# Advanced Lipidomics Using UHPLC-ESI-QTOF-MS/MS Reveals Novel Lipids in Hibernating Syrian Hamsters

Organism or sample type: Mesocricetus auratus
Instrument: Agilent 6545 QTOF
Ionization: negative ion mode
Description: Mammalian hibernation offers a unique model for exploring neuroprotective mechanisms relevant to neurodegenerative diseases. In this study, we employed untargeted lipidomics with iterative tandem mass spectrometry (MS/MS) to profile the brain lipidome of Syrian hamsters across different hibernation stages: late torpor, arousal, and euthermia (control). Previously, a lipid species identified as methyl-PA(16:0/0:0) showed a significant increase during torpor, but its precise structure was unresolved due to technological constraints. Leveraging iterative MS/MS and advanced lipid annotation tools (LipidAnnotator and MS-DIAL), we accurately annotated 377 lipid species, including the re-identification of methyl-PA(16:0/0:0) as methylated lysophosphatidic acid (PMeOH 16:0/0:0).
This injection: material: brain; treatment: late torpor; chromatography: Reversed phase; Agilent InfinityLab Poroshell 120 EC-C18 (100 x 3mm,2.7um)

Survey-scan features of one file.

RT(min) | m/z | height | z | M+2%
9.89 | 724.528 | 4.4e3 | 1 | -
9.89 | 806.590 | 1.3e3 | - | -
9.89 | 593.019 | 1.0e3 | - | -
9.89 | 874.633 | 9.3e2 | - | -
9.90 | 151.995 | 2.4e3 | - | -
9.90 | 517.297 | 1.1e3 | - | -
9.92 | 895.623 | 1.6e3 | 1 | -
9.93 | 347.010 | 1.8e3 | - | -
9.93 | 511.016 | 1.5e3 | - | -
9.93 | 469.027 | 1.5e3 | - | -
9.94 | 791.627 | 5.8e3 | 1 | -
9.94 | 724.302 | 9.6e2 | - | -
9.95 | 894.621 | 2.6e3 | - | -
9.95 | 1070.550 | 1.9e3 | - | -
9.95 | 873.630 | 1.4e3 | - | -
9.95 | 800.497 | 9.1e2 | 1 | -
9.95 | 160.934 | 8.4e2 | - | -
9.97 | 907.548 | 3.9e3 | - | -
9.97 | 699.518 | 1.2e3 | 1 | -
9.97 | 806.305 | 1.0e3 | - | -
9.97 | 840.517 | 8.0e2 | 1 | -
9.98 | 888.500 | 8.8e2 | 1 | -
9.99 | 596.544 | 1.9e3 | - | -
9.99 | 1071.553 | 1.0e3 | - | -
9.99 | 988.547 | 3.2e3 | 1 | 18
9.99 | 642.298 | 1.1e3 | - | -
9.99 | 582.279 | 9.1e2 | 1 | -
10.00 | 827.524 | 1.4e3 | - | -
10.00 | 908.548 | 1.3e3 | - | -
10.01 | 906.544 | 7.1e3 | - | -
10.01 | 664.281 | 1.8e3 | 1 | -
10.01 | 773.577 | 1.3e3 | 1 | -
10.02 | 715.527 | 1.9e3 | - | -
10.03 | 823.560 | 5.0e3 | - | -
10.04 | 1510.082 | 1.3e3 | 1 | -
10.05 | 736.527 | 3.6e3 | - | -
10.05 | 408.283 | 1.6e3 | - | -
10.05 | 1532.065 | 1.2e3 | 1 | -
10.05 | 664.513 | 1.2e3 | 1 | -
10.06 | 746.285 | 1.4e3 | - | -
10.06 | 712.528 | 1.3e3 | 1 | -
10.07 | 550.519 | 2.1e3 | - | -
10.07 | 956.542 | 1.5e3 | - | -
10.08 | 874.536 | 3.3e3 | - | -
10.08 | 613.515 | 2.8e3 | 1 | -
10.08 | 1534.081 | 2.5e3 | 1 | -
10.08 | 737.531 | 2.0e3 | 1 | -
10.08 | 824.498 | 1.7e3 | - | -
10.09 | 410.279 | 2.6e3 | - | -
10.09 | 864.519 | 1.8e3 | - | -
10.09 | 636.538 | 1.1e3 | - | -
10.09 | 1096.552 | 8.1e2 | - | -
10.09 | 851.530 | 2.4e3 | - | -
10.09 | 1556.065 | 2.2e3 | 1 | 50
10.09 | 873.539 | 1.3e3 | - | -
10.09 | 870.522 | 1.2e3 | - | -
10.09 | 551.522 | 1.0e3 | - | -
10.09 | 886.495 | 9.1e2 | 1 | -
10.10 | 1013.550 | 3.0e3 | - | -
10.10 | 584.294 | 2.0e3 | 1 | -
10.10 | 319.230 | 1.9e3 | - | -
10.10 | 644.314 | 1.3e3 | - | -
10.10 | 946.531 | 1.2e3 | - | -
10.10 | 667.299 | 9.4e2 | - | -
10.10 | 906.501 | 8.6e2 | 1 | -
10.11 | 904.618 | 3.0e3 | 1 | -
10.11 | 612.547 | 2.2e3 | - | -
10.11 | 875.540 | 1.9e3 | 1 | -
10.11 | 1536.089 | 1.1e3 | - | -
10.11 | 586.496 | 1.1e3 | - | -
10.12 | 265.147 | 1.4e3 | - | -
10.12 | 912.498 | 1.1e3 | - | -
10.12 | 972.630 | 1.1e3 | - | -
10.12 | 865.523 | 9.9e2 | - | -
10.13 | 1014.550 | 1.2e3 | - | -
10.13 | 856.546 | 1.1e3 | - | -
10.13 | 748.299 | 1.0e3 | - | -
10.13 | 1012.547 | 4.9e3 | - | -
10.13 | 865.612 | 1.7e3 | - | -
10.13 | 1176.551 | 1.1e3 | - | -
10.13 | 1038.542 | 9.6e2 | - | -
10.14 | 970.625 | 5.2e3 | 1 | -
10.14 | 774.543 | 4.7e3 | 1 | 23
10.14 | 1094.550 | 2.8e3 | 1 | -
10.14 | 726.317 | 1.2e3 | 1 | -
10.14 | 852.524 | 1.1e3 | - | -
10.14 | 785.569 | 8.0e2 | - | -
10.15 | 970.534 | 9.6e2 | 1 | -
10.15 | 816.624 | 8.2e2 | - | -
10.16 | 729.606 | 1.7e3 | - | -
10.16 | 1052.628 | 1.6e3 | - | -
10.16 | 642.567 | 9.4e2 | - | -
10.16 | 893.629 | 8.4e2 | - | -
10.16 | 795.615 | 8.0e2 | - | -
10.17 | 843.599 | 1.4e3 | - | -
10.17 | 860.552 | 8.0e2 | - | -
10.18 | 791.600 | 7.0e3 | 1 | 17
10.18 | 765.583 | 1.8e3 | - | -
10.18 | 813.622 | 1.3e3 | - | -
10.18 | 752.550 | 1.2e3 | - | -
